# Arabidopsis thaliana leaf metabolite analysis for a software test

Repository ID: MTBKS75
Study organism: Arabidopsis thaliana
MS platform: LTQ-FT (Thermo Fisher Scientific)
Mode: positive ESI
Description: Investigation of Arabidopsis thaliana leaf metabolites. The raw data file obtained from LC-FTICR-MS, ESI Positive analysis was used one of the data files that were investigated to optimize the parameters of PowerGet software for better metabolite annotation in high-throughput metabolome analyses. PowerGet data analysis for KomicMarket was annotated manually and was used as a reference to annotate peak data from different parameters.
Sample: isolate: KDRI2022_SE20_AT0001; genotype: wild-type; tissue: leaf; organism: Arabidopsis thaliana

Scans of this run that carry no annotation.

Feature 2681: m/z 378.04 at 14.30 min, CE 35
Large (over 20%):
309.90
Small (up to 5%):
307.93

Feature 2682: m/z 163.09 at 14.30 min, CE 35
Large (over 20%):
146.12
Small (up to 5%):
107.26

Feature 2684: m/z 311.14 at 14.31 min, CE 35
Large (over 20%):
166.15
Small (up to 5%):
120.21 146.14

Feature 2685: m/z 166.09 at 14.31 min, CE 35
Large (over 20%):
120.20
Medium (5 to 20%):
149.16

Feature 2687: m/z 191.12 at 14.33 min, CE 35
Large (over 20%):
146.16

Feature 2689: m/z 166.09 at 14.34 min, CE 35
Large (over 20%):
120.21
Medium (5 to 20%):
149.10

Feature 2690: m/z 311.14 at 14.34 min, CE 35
Large (over 20%):
166.14
Medium (5 to 20%):
120.22
Small (up to 5%):
146.23

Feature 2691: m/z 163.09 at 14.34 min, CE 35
Large (over 20%):
146.16

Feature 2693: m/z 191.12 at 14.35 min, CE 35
Large (over 20%):
146.10

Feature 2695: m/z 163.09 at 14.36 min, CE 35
Large (over 20%):
146.15

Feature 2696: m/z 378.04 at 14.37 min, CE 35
Large (over 20%):
309.87
Small (up to 5%):
308.00

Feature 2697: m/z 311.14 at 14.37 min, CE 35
Large (over 20%):
166.17
Medium (5 to 20%):
120.21
Small (up to 5%):
146.20

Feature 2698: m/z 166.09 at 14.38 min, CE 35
Large (over 20%):
120.23
Small (up to 5%):
149.19

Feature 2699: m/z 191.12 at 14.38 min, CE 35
Large (over 20%):
146.17

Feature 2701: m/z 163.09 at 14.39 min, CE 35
Large (over 20%):
146.14

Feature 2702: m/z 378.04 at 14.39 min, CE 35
Large (over 20%):
309.85
Small (up to 5%):
307.99

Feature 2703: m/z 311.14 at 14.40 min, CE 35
Large (over 20%):
166.16
Medium (5 to 20%):
120.23
Small (up to 5%):
146.17

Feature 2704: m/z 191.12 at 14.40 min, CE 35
Large (over 20%):
146.13

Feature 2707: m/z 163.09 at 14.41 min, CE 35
Large (over 20%):
146.14

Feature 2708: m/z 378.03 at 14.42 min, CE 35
Large (over 20%):
309.91
Small (up to 5%):
308.00

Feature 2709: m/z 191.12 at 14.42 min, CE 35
Large (over 20%):
146.15

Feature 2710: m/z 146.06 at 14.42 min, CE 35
Large (over 20%):
87.22 98.29 101.18 129.15
Medium (5 to 20%):
81.30
Small (up to 5%):
55.40 56.37 61.29 72.23 75.26 117.28

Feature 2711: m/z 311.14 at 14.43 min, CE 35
Large (over 20%):
166.14
Medium (5 to 20%):
120.26
Small (up to 5%):
136.24 146.22

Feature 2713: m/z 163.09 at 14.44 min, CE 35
Large (over 20%):
146.11

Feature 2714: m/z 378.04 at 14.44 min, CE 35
Large (over 20%):
309.89
Small (up to 5%):
307.99

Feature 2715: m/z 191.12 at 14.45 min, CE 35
Large (over 20%):
146.19

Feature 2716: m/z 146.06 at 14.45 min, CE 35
Large (over 20%):
87.22 98.24 101.29 129.13
Medium (5 to 20%):
81.30
Small (up to 5%):
55.46 56.40 61.35 75.25 100.34 117.27

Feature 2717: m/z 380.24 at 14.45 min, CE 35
Large (over 20%):
311.93

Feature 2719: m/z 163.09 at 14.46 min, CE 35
Large (over 20%):
146.16

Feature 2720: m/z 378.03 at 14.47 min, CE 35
Large (over 20%):
309.95

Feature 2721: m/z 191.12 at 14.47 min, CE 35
Large (over 20%):
146.14

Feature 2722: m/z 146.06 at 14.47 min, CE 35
Large (over 20%):
87.24 98.24 101.19 129.20
Medium (5 to 20%):
81.28
Small (up to 5%):
55.39 61.30 75.30 100.53 117.27

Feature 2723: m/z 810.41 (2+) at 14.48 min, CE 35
Large (over 20%):
680.04 736.56
Medium (5 to 20%):
666.01 722.37 723.10 737.35 788.08 793.07 1065.42 1164.51 1165.51 1221.47 1222.52
Small (up to 5%):
727.62

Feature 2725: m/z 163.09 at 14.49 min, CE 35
Large (over 20%):
146.14

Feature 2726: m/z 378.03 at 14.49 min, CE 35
Large (over 20%):
309.88

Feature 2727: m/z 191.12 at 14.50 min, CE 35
Large (over 20%):
146.13

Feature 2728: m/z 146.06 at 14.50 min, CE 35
Large (over 20%):
87.22 98.23 101.17 129.15
Medium (5 to 20%):
81.32
Small (up to 5%):
55.38 61.35 104.21 117.25

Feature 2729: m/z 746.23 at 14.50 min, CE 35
Large (over 20%):
261.04 727.41 728.34
Medium (5 to 20%):
287.13 311.05 370.76 389.01 397.00 406.89 450.71 562.51 614.27 710.29
Small (up to 5%):
405.94

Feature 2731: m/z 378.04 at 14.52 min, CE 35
Large (over 20%):
309.88
Small (up to 5%):
308.07

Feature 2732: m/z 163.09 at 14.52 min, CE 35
Large (over 20%):
146.13

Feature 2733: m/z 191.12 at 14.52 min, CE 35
Large (over 20%):
146.18

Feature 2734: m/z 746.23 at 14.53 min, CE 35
Large (over 20%):
260.96 727.43
Medium (5 to 20%):
286.98 311.13 370.77 388.91 406.82 414.59 450.72 609.26 614.28 615.16 710.29 728.46

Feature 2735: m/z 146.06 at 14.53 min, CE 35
Large (over 20%):
87.21 98.32 101.15 129.13
Medium (5 to 20%):
81.27
Small (up to 5%):
55.36 61.28

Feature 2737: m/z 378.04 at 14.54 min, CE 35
Large (over 20%):
309.93
Small (up to 5%):
308.23

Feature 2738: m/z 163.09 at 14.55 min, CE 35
Large (over 20%):
146.11
Small (up to 5%):
89.33 107.23

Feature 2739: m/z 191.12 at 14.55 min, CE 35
Large (over 20%):
146.11

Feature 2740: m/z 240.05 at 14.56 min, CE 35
Large (over 20%):
124.14

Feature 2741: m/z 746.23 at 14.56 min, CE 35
Large (over 20%):
261.01
Medium (5 to 20%):
286.90 311.11 370.97 397.00 406.82 414.33 450.65 580.99 609.29 709.65 710.47 727.34 728.22

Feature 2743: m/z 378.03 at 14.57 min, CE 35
Large (over 20%):
309.89

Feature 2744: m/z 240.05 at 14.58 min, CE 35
Large (over 20%):
124.17

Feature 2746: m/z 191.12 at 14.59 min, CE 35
Large (over 20%):
146.18
Small (up to 5%):
150.10

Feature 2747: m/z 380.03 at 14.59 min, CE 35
Large (over 20%):
311.91

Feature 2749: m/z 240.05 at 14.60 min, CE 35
Large (over 20%):
124.16

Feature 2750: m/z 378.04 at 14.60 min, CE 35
Large (over 20%):
309.89
Small (up to 5%):
307.96

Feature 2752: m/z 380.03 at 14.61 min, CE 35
Large (over 20%):
311.91

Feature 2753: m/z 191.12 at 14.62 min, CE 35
Large (over 20%):
146.13
Small (up to 5%):
150.10 173.25 174.15

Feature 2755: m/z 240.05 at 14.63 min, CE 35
Large (over 20%):
124.20

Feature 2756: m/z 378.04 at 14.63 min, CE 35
Large (over 20%):
309.90

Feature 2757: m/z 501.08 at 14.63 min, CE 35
Large (over 20%):
262.07

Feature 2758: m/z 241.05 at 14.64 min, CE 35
Large (over 20%):
124.15 125.16

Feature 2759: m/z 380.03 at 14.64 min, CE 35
Large (over 20%):
311.21 311.94
Small (up to 5%):
310.06

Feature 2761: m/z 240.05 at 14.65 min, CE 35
Large (over 20%):
124.16

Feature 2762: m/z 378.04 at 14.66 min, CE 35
Large (over 20%):
309.91
Small (up to 5%):
307.93

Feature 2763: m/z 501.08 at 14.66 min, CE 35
Large (over 20%):
262.10

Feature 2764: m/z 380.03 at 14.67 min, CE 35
Large (over 20%):
311.85

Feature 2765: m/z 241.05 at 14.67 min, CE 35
Large (over 20%):
124.19 125.17

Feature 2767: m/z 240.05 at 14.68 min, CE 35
Large (over 20%):
124.14

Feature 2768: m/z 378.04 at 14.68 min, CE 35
Large (over 20%):
309.87

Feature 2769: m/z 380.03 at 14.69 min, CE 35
Large (over 20%):
311.97
Medium (5 to 20%):
311.22
Small (up to 5%):
310.02

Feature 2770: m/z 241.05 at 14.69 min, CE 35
Large (over 20%):
124.19 125.17

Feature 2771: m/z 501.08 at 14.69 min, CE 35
Large (over 20%):
262.15
Small (up to 5%):
234.12 242.25 260.31 370.33 373.22 483.19

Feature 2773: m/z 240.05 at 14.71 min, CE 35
Large (over 20%):
124.15

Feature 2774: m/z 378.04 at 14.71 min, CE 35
Large (over 20%):
309.85
Small (up to 5%):
307.91

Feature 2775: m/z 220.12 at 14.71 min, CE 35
Large (over 20%):
90.22 184.11 202.13
Medium (5 to 20%):
174.22
Small (up to 5%):
72.37 116.14

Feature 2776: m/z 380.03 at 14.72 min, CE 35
Large (over 20%):
311.89

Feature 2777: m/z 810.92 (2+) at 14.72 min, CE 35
Large (over 20%):
679.79 680.49 736.51
Medium (5 to 20%):
666.06 722.58 737.46 787.77 788.51 793.10 1065.42 1164.45 1165.51 1221.53
Small (up to 5%):
793.82

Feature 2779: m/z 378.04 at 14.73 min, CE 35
Large (over 20%):
309.87

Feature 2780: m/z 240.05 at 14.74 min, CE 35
Large (over 20%):
124.16

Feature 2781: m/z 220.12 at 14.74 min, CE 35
Large (over 20%):
90.22 184.16 202.09
Medium (5 to 20%):
116.22
Small (up to 5%):
72.27 156.15 174.15

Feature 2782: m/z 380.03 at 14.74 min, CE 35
Large (over 20%):
311.96
Medium (5 to 20%):
311.22
Small (up to 5%):
309.98

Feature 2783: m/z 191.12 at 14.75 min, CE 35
Large (over 20%):
146.14
Small (up to 5%):
150.06 173.15 174.25

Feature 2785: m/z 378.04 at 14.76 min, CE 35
Large (over 20%):
309.91
Small (up to 5%):
307.96

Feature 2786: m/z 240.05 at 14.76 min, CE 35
Large (over 20%):
124.18

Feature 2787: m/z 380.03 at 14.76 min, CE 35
Large (over 20%):
311.97
Medium (5 to 20%):
311.30
Small (up to 5%):
310.02

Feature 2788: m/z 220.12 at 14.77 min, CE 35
Large (over 20%):
90.24 184.16 202.10
Small (up to 5%):
72.37 116.26 174.25

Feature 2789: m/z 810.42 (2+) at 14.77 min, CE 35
Large (over 20%):
679.76 680.38 736.49
Medium (5 to 20%):
665.78 666.51 722.50 728.00 737.37 788.03 793.20 1065.43 1164.49 1165.51 1221.48

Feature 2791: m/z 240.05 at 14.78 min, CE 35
Large (over 20%):
124.19

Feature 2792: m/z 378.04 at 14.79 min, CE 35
Large (over 20%):
309.86
Small (up to 5%):
307.98

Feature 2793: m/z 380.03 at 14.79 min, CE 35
Large (over 20%):
311.87

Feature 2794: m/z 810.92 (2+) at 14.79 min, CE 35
Large (over 20%):
679.74 680.45 736.58
Medium (5 to 20%):
665.76 666.44 722.55 787.79 788.53 793.18 1065.42 1164.50 1165.52 1222.47
Small (up to 5%):
1221.47

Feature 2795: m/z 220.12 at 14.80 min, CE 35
Large (over 20%):
90.31 184.15 202.10
Small (up to 5%):
72.21 116.22 174.22
